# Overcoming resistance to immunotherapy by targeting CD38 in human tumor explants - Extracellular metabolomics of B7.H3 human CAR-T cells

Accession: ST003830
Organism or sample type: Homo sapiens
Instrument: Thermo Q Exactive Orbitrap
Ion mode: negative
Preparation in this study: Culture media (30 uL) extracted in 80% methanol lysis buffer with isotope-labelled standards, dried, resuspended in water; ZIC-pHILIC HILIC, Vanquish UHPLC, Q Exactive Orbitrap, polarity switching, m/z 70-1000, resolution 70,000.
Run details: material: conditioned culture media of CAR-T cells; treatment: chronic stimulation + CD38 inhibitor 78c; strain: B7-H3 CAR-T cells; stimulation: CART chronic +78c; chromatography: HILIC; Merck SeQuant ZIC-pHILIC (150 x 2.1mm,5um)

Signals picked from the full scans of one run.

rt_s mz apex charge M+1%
229 174.077 2.8e5 - -
230 128.017 4.4e5 - -
230 358.105 3.5e5 - -
230 204.051 2.7e5 - -
231 99.009 2.0e6 - -
231 185.009 7.5e5 - -
231 393.113 2.9e5 - -
233 194.049 4.1e5 - -
234 188.093 4.0e5 - -
234 141.019 2.6e5 - -
235 357.101 2.0e6 - -
235 228.051 9.3e5 - -
235 130.087 7.4e5 - -
235 218.067 6.0e5 - -
235 232.924 5.8e5 - -
235 224.020 5.8e5 - -
235 180.030 5.3e5 - -
235 153.030 3.0e5 - -
235 213.051 2.8e5 - -
236 196.025 2.7e5 - -
237 76.970 1.7e6 - -
237 182.046 7.9e5 - -
237 136.040 4.4e5 - -
237 164.035 3.5e5 - -
238 295.039 6.3e5 1 20
238 205.069 4.4e5 - -
238 252.087 3.6e5 - -
239 192.033 3.8e5 - -
241 199.025 6.7e5 - -
241 248.056 2.8e5 - -
241 277.056 2.6e5 - -
242 169.062 2.1e6 1 8
242 333.091 1.8e6 1 19
242 589.161 9.8e5 1 38
242 157.077 8.6e5 - -
242 227.067 5.0e5 - -
242 355.074 4.6e5 - -
242 258.061 3.8e5 - -
242 383.092 3.8e5 - -
242 122.048 2.7e5 - -
244 429.027 3.1e5 - -
245 115.040 2.4e6 1 6
245 186.040 6.5e5 - -
245 222.077 6.0e5 - -
246 245.030 2.6e6 1 9
246 249.062 2.4e6 1 11
246 212.002 2.1e6 1 10
246 241.046 4.3e5 - -
246 225.088 3.8e5 - -
246 437.013 3.2e5 - -
248 230.067 2.6e6 1 11
248 183.077 2.6e6 1 10
248 127.003 1.8e6 1 8
248 181.995 7.7e5 - -
248 133.040 7.6e5 - -
248 161.045 6.8e5 - -
248 152.035 6.1e5 - -
248 198.041 4.3e5 - -
248 167.046 4.2e5 - -
248 124.040 4.0e5 - -
249 158.046 8.9e5 - -
249 486.136 5.6e5 1 28
249 229.083 4.4e5 - -
249 211.061 2.6e5 - -
251 247.033 5.8e5 - -
252 124.059 2.0e6 1 5
252 132.057 9.2e5 - -
252 232.924 8.8e5 - -
252 479.197 6.0e5 - -
252 171.067 4.8e5 - -
252 256.093 3.0e5 - -
252 105.046 2.6e5 - -
253 131.071 3.8e5 - -
253 218.563 3.1e5 - -
254 609.178 3.2e5 - -
254 275.040 2.7e5 - -
256 353.049 2.3e6 - -
256 154.998 1.7e6 - -
256 389.091 1.1e6 - -
256 192.049 8.4e5 - -
256 257.030 6.6e5 - -
256 438.134 6.5e5 - -
256 297.084 2.7e5 - -
257 134.061 1.1e6 1 13
257 463.118 9.7e5 - -
257 291.089 4.2e5 - -
257 629.155 2.8e5 - -
258 153.991 4.7e5 - -
259 75.009 1.9e6 - -
259 394.965 1.2e6 1 22
259 242.012 1.1e6 1 16
259 103.003 9.7e5 - -
259 241.035 5.4e5 - -
259 238.035 2.9e5 - -
260 285.025 1.2e6 1 15
260 395.065 3.3e5 - -
260 311.040 2.8e5 - -
261 360.156 2.9e5 - -
263 141.067 1.7e6 1 7
263 132.012 8.0e5 - -
